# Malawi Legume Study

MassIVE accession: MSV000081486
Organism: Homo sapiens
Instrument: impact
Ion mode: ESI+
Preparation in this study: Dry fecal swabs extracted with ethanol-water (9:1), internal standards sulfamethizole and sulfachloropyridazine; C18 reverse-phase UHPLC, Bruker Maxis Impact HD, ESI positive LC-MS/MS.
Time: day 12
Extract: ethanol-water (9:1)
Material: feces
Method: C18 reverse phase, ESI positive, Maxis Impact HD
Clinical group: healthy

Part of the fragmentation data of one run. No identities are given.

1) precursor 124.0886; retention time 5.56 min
data = [(83.0580,0.068),(84.9610,0.023),(102.9700,0.032),(124.0877,1.000)]

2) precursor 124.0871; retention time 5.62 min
data = [(120.9790,0.045),(124.0885,1.000)]

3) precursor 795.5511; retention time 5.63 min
data = [(135.1149,0.039),(163.0759,0.045),(184.0734,0.049),(191.0409,0.041),(210.9807,0.045),(226.9633,0.041),(257.1306,0.047),(260.2353,0.043),(262.9743,0.045),(342.1634,0.041),(347.6610,0.041),(355.3231,0.043),(481.0489,0.045),(495.2158,0.043),(498.7947,0.051),(536.4750,0.053),(538.5201,0.100),(577.8692,0.043),(596.9703,0.057),(614.0075,0.063),(647.2861,0.053),(653.0898,0.041),(668.4365,0.043),(669.1531,0.041),(680.0487,0.065),(691.9584,0.043),(709.3514,0.041),(714.6872,0.041),(732.0975,0.057),(744.6425,0.043),(752.0097,0.041),(779.3660,0.041),(791.5841,0.067),(792.8168,0.061),(793.6085,0.090),(795.5447,1.000)]

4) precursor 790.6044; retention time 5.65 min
data = [(117.0907,0.944),(141.0726,0.224),(152.9801,0.176),(168.0362,0.232),(184.0692,0.352),(243.1893,0.144),(251.0118,0.224),(251.1814,0.168),(264.9643,0.144),(280.8940,0.152),(283.1880,0.248),(291.2211,0.208),(367.2061,0.240),(392.1691,0.168),(396.9297,0.144),(400.7479,0.176),(403.2467,0.176),(462.1953,0.168),(465.2327,0.144),(467.1951,0.144),(487.8256,0.248),(495.3123,0.264),(498.3083,0.176),(518.8562,0.144),(524.5717,0.152),(527.9412,0.256),(555.2362,0.152),(593.1208,0.152),(610.9797,0.176),(651.5834,0.288),(716.4620,0.152),(722.7202,0.224),(773.5535,0.168),(787.4755,0.152),(788.6656,0.168),(790.6015,1.000)]

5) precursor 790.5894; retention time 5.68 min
data = [(87.0461,0.214),(100.9420,0.183),(117.0914,0.420),(125.0124,0.168),(135.1020,0.191),(151.0060,0.160),(158.9134,0.160),(175.1295,0.321),(184.0715,0.458),(247.1588,0.191),(262.8968,0.168),(280.0735,0.237),(286.9828,0.214),(299.1484,0.214),(327.1668,0.229),(343.1521,0.160),(452.0025,0.153),(465.3445,0.168),(466.3476,0.160),(529.2094,0.145),(546.9653,0.153),(587.3447,0.191),(603.8387,0.145),(615.3912,0.229),(616.6598,0.206),(626.9841,0.160),(627.9542,0.160),(660.0115,0.153),(703.2165,0.305),(723.0535,0.145),(751.1329,0.153),(765.8206,0.191),(773.5552,0.160),(773.6304,0.206),(787.3998,0.160),(790.5965,1.000)]

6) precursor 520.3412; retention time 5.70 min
data = [(86.0977,0.109),(111.0263,0.048),(119.0885,0.056),(124.9995,0.096),(167.0653,0.056),(167.1488,0.043),(184.0738,1.000),(185.0742,0.139),(188.9880,0.056),(204.0480,0.061),(228.1469,0.083),(256.0457,0.066),(265.9520,0.073),(271.0891,0.043),(277.1794,0.076),(300.9192,0.101),(306.0429,0.045),(318.9911,0.043),(319.0192,0.043),(339.2948,0.056),(372.0288,0.051),(386.2525,0.066),(401.0764,0.053),(403.3042,0.068),(415.1078,0.061),(415.2835,0.061),(416.9327,0.045),(427.3386,0.053),(445.0788,0.073),(468.0136,0.053),(470.8924,0.068),(496.4731,0.086),(498.1932,0.053),(517.3701,0.071),(518.3193,0.066),(520.3469,0.502)]

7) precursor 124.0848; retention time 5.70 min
data = [(84.0657,0.030),(90.9468,0.031),(97.0742,0.034),(99.9448,0.028),(124.0872,1.000)]

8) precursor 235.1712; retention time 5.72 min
data = [(83.0832,0.032),(84.0800,0.035),(85.0993,0.038),(123.0456,0.040),(125.0294,0.091),(134.0153,0.026),(134.0661,0.040),(134.1071,0.025),(135.1188,0.063),(160.9284,0.037),(179.1118,0.038),(192.0930,0.035),(193.9792,0.041),(214.9897,0.029),(235.1708,1.000)]

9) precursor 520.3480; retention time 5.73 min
data = [(86.0957,0.059),(90.9757,0.112),(154.9434,0.092),(163.0773,0.069),(167.9816,0.066),(168.0297,0.056),(184.0753,1.000),(185.0774,0.069),(196.1037,0.082),(206.1567,0.062),(216.9427,0.082),(236.0856,0.062),(243.9275,0.079),(263.2248,0.076),(282.0046,0.062),(300.1424,0.056),(306.9080,0.056),(309.0139,0.059),(313.2643,0.086),(336.8795,0.086),(337.1091,0.095),(339.2227,0.092),(341.9145,0.056),(359.1797,0.092),(408.9879,0.079),(445.0018,0.089),(447.1715,0.115),(454.0298,0.089),(469.5232,0.062),(479.1182,0.059),(484.3480,0.069),(486.1151,0.089),(487.0919,0.059),(503.2556,0.092),(517.2623,0.062),(517.3633,0.105)]

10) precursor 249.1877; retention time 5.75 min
data = [(125.0914,0.061),(133.0687,0.223),(137.0629,0.066),(165.0244,0.045),(192.8817,0.056),(193.1252,0.316),(204.0383,0.066),(207.1179,0.072),(223.1510,0.074),(246.1978,0.090),(249.1847,1.000)]

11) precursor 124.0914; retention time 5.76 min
data = [(123.0572,0.036),(123.0922,0.222),(123.1212,0.041),(124.0879,1.000)]

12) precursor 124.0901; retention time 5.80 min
data = [(99.9471,0.034),(112.0383,0.025),(124.0874,1.000)]

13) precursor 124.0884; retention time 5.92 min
data = [(83.0591,0.030),(84.0420,0.053),(84.0545,0.030),(84.9613,0.035),(124.0869,1.000)]

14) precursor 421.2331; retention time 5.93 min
data = [(89.0604,0.030),(97.0915,0.038),(99.0794,0.037),(125.0292,0.031),(141.0852,0.035),(142.0083,0.049),(145.1040,0.049),(146.9876,0.066),(155.0067,0.031),(162.0178,0.037),(164.9901,0.035),(180.9919,0.047),(183.0928,0.051),(195.0311,0.044),(218.0396,0.030),(221.0444,0.031),(247.0736,0.038),(251.0961,0.035),(252.2696,0.085),(257.1402,0.056),(270.2649,0.061),(282.8626,0.035),(300.9135,0.037),(305.1071,0.031),(321.1522,0.051),(338.8871,0.044),(346.1138,0.073),(356.2348,0.040),(366.6757,0.033),(370.9100,0.030),(379.2572,0.051),(392.2350,0.042),(417.0969,0.037),(419.1918,0.145),(421.2368,1.000)]

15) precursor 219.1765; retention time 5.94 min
data = [(121.0637,0.063),(123.0527,0.066),(131.9356,0.048),(134.0048,0.043),(135.0816,0.048),(164.1121,0.068),(177.0123,0.063),(189.1222,0.057),(194.9888,0.041),(203.0780,0.075),(204.0552,0.052),(204.1567,0.063),(215.0277,0.048),(219.1778,1.000)]

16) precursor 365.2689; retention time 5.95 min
data = [(141.0132,0.019),(152.0396,0.027),(175.1555,0.020),(187.0537,0.022),(243.1067,0.015),(246.0683,0.020),(285.1267,0.027),(285.1428,0.034),(288.9402,0.027),(301.0111,0.015),(317.1461,0.023),(317.9847,0.028),(338.2057,0.018),(341.0140,0.015),(347.1788,0.019),(363.3781,0.018),(365.2690,1.000)]

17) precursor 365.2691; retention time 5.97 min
data = [(97.1014,0.021),(101.0688,0.016),(122.0068,0.021),(150.0283,0.027),(159.0863,0.023),(202.0461,0.024),(223.0948,0.016),(241.0755,0.034),(255.0914,0.021),(273.0080,0.021),(293.1252,0.016),(331.0801,0.018),(339.2509,0.020),(348.6924,0.027),(349.3000,0.016),(363.1697,0.046),(363.2548,0.041),(365.2674,1.000)]

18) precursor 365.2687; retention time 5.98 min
data = [(97.1021,0.054),(179.0217,0.036),(188.0568,0.038),(226.0146,0.069),(258.1660,0.033),(269.9366,0.040),(277.1771,0.031),(283.9781,0.069),(291.0323,0.054),(297.0998,0.035),(303.1879,0.036),(323.1213,0.036),(325.9372,0.031),(350.2730,0.048),(363.1900,0.077),(365.2669,1.000)]

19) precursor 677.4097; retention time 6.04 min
data = [(84.9632,0.100),(160.9971,0.058),(173.1394,0.076),(184.0337,0.067),(184.0847,0.067),(186.9664,0.052),(187.1487,0.067),(270.0133,0.070),(278.9641,0.091),(289.1258,0.067),(304.2581,0.085),(319.8661,0.055),(321.2630,0.061),(335.1398,0.091),(337.1118,0.055),(337.2066,0.094),(365.1380,0.118),(389.3425,0.058),(400.9737,0.052),(418.0681,0.146),(421.2349,0.073),(439.2740,0.064),(487.1763,0.067),(490.2306,0.067),(495.8122,0.055),(498.8016,0.058),(511.2481,0.055),(524.8951,0.052),(527.3344,0.133),(538.4938,0.070),(538.5624,0.124),(569.0666,0.067),(580.9587,0.070),(636.5052,0.070),(639.3166,0.061),(677.4119,1.000)]

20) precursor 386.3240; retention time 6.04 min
data = [(85.0285,1.000),(95.0842,0.200),(121.1089,0.170),(141.0505,0.222),(144.0995,0.430),(169.0109,0.259),(169.1326,0.222),(170.0304,0.119),(173.9667,0.185),(188.0101,0.341),(315.9329,0.200),(327.2442,0.215),(328.1016,0.215),(342.0868,0.141),(350.0353,0.215),(384.1804,0.133),(384.2377,0.126)]

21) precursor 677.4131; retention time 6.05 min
data = [(125.0610,0.069),(161.1302,0.095),(164.9316,0.095),(166.0693,0.075),(177.0207,0.111),(183.1017,0.062),(184.0756,0.426),(198.9777,0.069),(220.9497,0.092),(230.1394,0.062),(234.1078,0.089),(272.1129,0.069),(276.1077,0.092),(285.0371,0.062),(301.0931,0.092),(303.0092,0.069),(304.1502,0.075),(337.1079,0.148),(337.1708,0.092),(345.1870,0.066),(346.9727,0.089),(357.8712,0.089),(365.1547,0.138),(491.0011,0.089),(510.4878,0.075),(536.5080,0.105),(536.5617,0.072),(540.5587,0.098),(541.0699,0.089),(548.9918,0.089),(572.2589,0.062),(572.8193,0.079),(610.9390,0.066),(631.4182,0.184),(673.4738,0.115),(677.4135,1.000)]

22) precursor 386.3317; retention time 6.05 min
data = [(85.0287,0.130),(87.0321,0.093),(116.9992,0.090),(119.0848,0.083),(195.1507,0.090),(197.0594,0.083),(197.1869,0.083),(205.0525,0.107),(210.9062,0.097),(219.2161,0.083),(225.2189,0.067),(240.9646,0.067),(241.1732,0.067),(241.2087,0.090),(245.1150,0.107),(255.1240,0.077),(258.0954,0.093),(263.0502,0.090),(264.9579,0.087),(291.2921,0.053),(305.1516,0.093),(311.0443,0.077),(324.1360,0.060),(326.2362,0.093),(328.2490,0.127),(338.1528,0.100),(351.0243,0.083),(361.1936,0.080),(384.2134,0.077),(384.2775,0.053),(384.3163,0.090),(386.3291,1.000)]

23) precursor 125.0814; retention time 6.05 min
data = [(84.9609,1.000),(97.0752,0.242),(102.9687,0.200)]

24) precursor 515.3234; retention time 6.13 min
data = [(86.0940,0.033),(87.1000,0.016),(93.0436,0.024),(104.1080,0.222),(105.1110,0.018),(145.0983,0.038),(146.9827,0.058),(178.1282,0.019),(179.0844,0.016),(184.0784,0.029),(212.0922,0.020),(239.2366,0.030),(240.1929,0.018),(251.0444,0.018),(274.0684,0.026),(283.2236,0.020),(313.2770,0.084),(327.2802,0.018),(331.2801,0.017),(332.2264,0.022),(349.2254,0.018),(350.1659,0.021),(353.0363,0.020),(365.1716,0.020),(412.9726,0.018),(415.2303,0.026),(419.1587,0.025),(421.0017,0.018),(459.2563,0.290),(460.2543,0.072),(468.2231,0.017),(478.3385,0.033),(497.2401,0.027),(497.2964,0.018),(513.8136,0.056),(515.3232,1.000)]

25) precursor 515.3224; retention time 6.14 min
data = [(86.0990,0.098),(104.1081,0.294),(133.0898,0.023),(140.0705,0.022),(142.0193,0.022),(146.9839,0.100),(162.1129,0.032),(176.9914,0.020),(180.9592,0.028),(184.0795,0.065),(196.0521,0.027),(204.0795,0.024),(251.1367,0.031),(295.0427,0.021),(299.1989,0.026),(313.2771,0.127),(335.2502,0.021),(339.2734,0.025),(341.3092,0.023),(342.3076,0.021),(344.6518,0.026),(373.6661,0.027),(385.4019,0.028),(415.2226,0.021),(441.6897,0.028),(458.8774,0.029),(459.2503,0.532),(460.2049,0.027),(460.2412,0.036),(475.1604,0.028),(486.2751,0.024),(504.2405,0.024),(512.3141,0.021),(513.4077,0.020),(513.8195,0.116),(515.3201,1.000)]

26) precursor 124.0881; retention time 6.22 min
data = [(105.0471,0.030),(124.0875,1.000)]

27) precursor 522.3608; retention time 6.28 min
data = [(86.0942,0.070),(104.1046,0.279),(105.0991,0.094),(122.1094,0.060),(124.9390,0.049),(166.0661,0.062),(184.0750,1.000),(185.0862,0.096),(203.0780,0.057),(226.1586,0.055),(247.2512,0.073),(258.1137,0.049),(261.1842,0.049),(269.9156,0.055),(272.1172,0.052),(288.9553,0.060),(339.3000,0.133),(341.3161,0.076),(352.2877,0.049),(366.6702,0.062),(421.2694,0.060),(432.0529,0.086),(439.2754,0.055),(448.0533,0.076),(459.2675,0.083),(460.2555,0.273),(461.2657,0.266),(493.1269,0.057),(502.3972,0.070),(505.3553,0.060),(508.3122,0.052),(519.2537,0.062),(519.3350,0.185),(519.6599,0.055),(520.3411,0.070),(522.3597,0.812)]

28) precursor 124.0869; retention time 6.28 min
data = [(83.0618,0.030),(99.9472,0.038),(107.0624,0.022),(107.1269,0.024),(124.0887,1.000)]

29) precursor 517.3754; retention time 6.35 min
data = [(99.0825,0.050),(104.1096,0.184),(125.0031,0.132),(135.1180,0.043),(146.9808,0.047),(163.0143,0.047),(184.0772,0.373),(188.0328,0.043),(240.9133,0.043),(244.1179,0.037),(249.1584,0.035),(253.0638,0.052),(282.9403,0.052),(289.1319,0.047),(313.2730,0.091),(320.2345,0.050),(335.2704,0.052),(335.8984,0.037),(337.1252,0.061),(338.1147,0.035),(358.2189,0.034),(374.0831,0.034),(386.1898,0.048),(390.8841,0.061),(405.1335,0.039),(431.0417,0.035),(433.1491,0.039),(434.1433,0.043),(459.2522,0.332),(459.3513,0.060),(475.0466,0.058),(486.2329,0.043),(492.7869,0.043),(493.1396,0.039),(515.3275,0.043),(517.3774,1.000)]

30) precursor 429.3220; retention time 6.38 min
data = [(114.0390,0.049),(147.1241,0.076),(203.0644,0.047),(254.0528,0.053),(255.9654,0.044),(283.0016,0.047),(318.1881,0.051),(331.1298,0.044),(344.8229,0.038),(353.2437,0.036),(355.2620,0.082),(358.2650,0.053),(383.1746,0.038),(383.2459,0.056),(400.2588,0.056),(408.9801,0.060),(412.1891,0.036),(427.2161,0.093),(427.3072,0.104),(429.3204,1.000)]

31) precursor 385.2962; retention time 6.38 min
data = [(97.1009,0.075),(161.0963,0.064),(161.1323,0.125),(179.1567,0.078),(187.1482,0.071),(206.2012,0.081),(211.8340,0.102),(222.0500,0.146),(229.1756,0.075),(231.0714,0.078),(232.1040,0.088),(258.0724,0.081),(269.9325,0.071),(269.9756,0.115),(279.2321,0.081),(285.1532,0.058),(303.0489,0.071),(304.6916,0.085),(304.9438,0.078),(323.2630,0.058),(326.2102,0.064),(341.1737,0.054),(345.2491,0.081),(358.1381,0.068),(367.3333,0.061),(368.3470,0.071),(382.9413,0.068),(385.2914,1.000)]

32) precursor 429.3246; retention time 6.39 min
data = [(83.0518,0.056),(90.9787,0.085),(106.0501,0.041),(148.9355,0.039),(165.1208,0.052),(174.9936,0.035),(190.0262,0.052),(197.0190,0.041),(217.0537,0.054),(226.9648,0.045),(237.1046,0.039),(245.1194,0.039),(246.1117,0.058),(282.9796,0.033),(298.2776,0.052),(301.9783,0.068),(312.9298,0.045),(321.2075,0.041),(324.9572,0.052),(340.9079,0.041),(345.2383,0.033),(356.9876,0.058),(371.2091,0.052),(377.2980,0.033),(399.2563,0.093),(410.3062,0.045),(426.3119,0.078),(427.0182,0.033),(427.1116,0.045),(427.2081,0.161),(427.2881,0.037),(429.3250,1.000)]

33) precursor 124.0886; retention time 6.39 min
data = [(83.0592,0.017),(84.0579,0.026),(124.0889,1.000)]

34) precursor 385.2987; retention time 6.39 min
data = [(81.0695,0.067),(82.9461,0.059),(120.0699,0.053),(132.1057,0.048),(149.0643,0.064),(169.0313,0.043),(239.1107,0.053),(265.1202,0.064),(284.7454,0.070),(306.1671,0.051),(311.1956,0.067),(341.2282,0.043),(367.2644,0.059),(368.2891,0.048),(375.0159,0.048),(383.2104,0.083),(383.2696,0.048),(385.2953,1.000)]

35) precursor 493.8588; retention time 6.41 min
data = [(86.0960,0.041),(101.1152,0.029),(104.0881,0.049),(104.1083,0.322),(123.1174,0.032),(125.0025,0.140),(147.0383,0.030),(148.1260,0.035),(166.0735,0.056),(178.9370,0.038),(179.0233,0.040),(184.0754,1.000),(185.0795,0.187),(199.0369,0.038),(203.1398,0.027),(215.1379,0.038),(219.0833,0.040),(229.0506,0.033),(258.1129,0.038),(303.8751,0.027),(315.2153,0.032),(319.2472,0.059),(322.3430,0.041),(340.3564,0.029),(345.2262,0.037),(350.0622,0.027),(353.3111,0.080),(390.7318,0.033),(393.1471,0.032),(400.7505,0.030),(409.0661,0.051),(435.1467,0.027),(441.3218,0.027),(462.0959,0.040),(485.3357,0.053),(490.1178,0.030)]

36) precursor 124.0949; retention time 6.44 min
data = [(79.0546,0.839),(83.0568,1.000),(84.9628,0.710)]

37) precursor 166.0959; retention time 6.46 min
data = [(80.9427,0.086),(84.0448,0.128),(84.9598,0.086),(85.0462,0.061),(124.0574,0.080),(124.0893,0.824),(125.0676,0.075),(125.0890,0.126),(143.9976,0.112),(148.0944,0.061),(149.0524,0.053),(166.0981,1.000)]

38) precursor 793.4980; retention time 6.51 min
data = [(104.1057,0.071),(139.1145,0.076),(168.0836,0.088),(184.0746,0.185),(261.1550,0.126),(285.1764,0.088),(306.0093,0.062),(317.2109,0.068),(337.2126,0.074),(343.2293,0.068),(355.2157,0.059),(373.2109,0.100),(455.0485,0.079),(464.9180,0.065),(473.3390,0.074),(500.2682,0.059),(531.3077,0.068),(538.5313,0.121),(552.0830,0.068),(611.2535,0.106),(652.1331,0.082),(657.4241,0.082),(657.4745,0.071),(658.4573,0.059),(676.4318,0.062),(678.3815,0.065),(689.4657,0.068),(705.2607,0.062),(727.5066,0.079),(747.4848,0.203),(748.3904,0.082),(748.5553,0.094),(753.1492,0.065),(789.5460,0.094),(790.6080,0.068),(793.4978,1.000)]

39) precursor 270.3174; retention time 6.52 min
data = [(80.9486,0.056),(85.0299,0.045),(85.1019,0.133),(99.1209,0.074),(123.1192,0.111),(145.0340,0.048),(159.0074,0.061),(181.9600,0.056),(212.0343,0.061),(222.8933,0.080),(229.1303,0.096),(230.1512,0.053),(243.0970,0.096),(246.0069,0.066),(260.1760,0.064),(266.1386,0.072),(270.3192,1.000)]

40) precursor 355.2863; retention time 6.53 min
data = [(83.0844,0.059),(96.0147,0.087),(100.8858,0.093),(120.0476,0.068),(135.0899,0.105),(155.0801,0.056),(159.1196,0.053),(183.0548,0.084),(219.2158,0.074),(229.0070,0.084),(299.2614,0.118),(309.9992,0.087),(313.1751,0.056),(321.3281,0.056),(331.3154,0.127),(337.2334,0.050),(353.0617,0.059),(355.2898,1.000)]
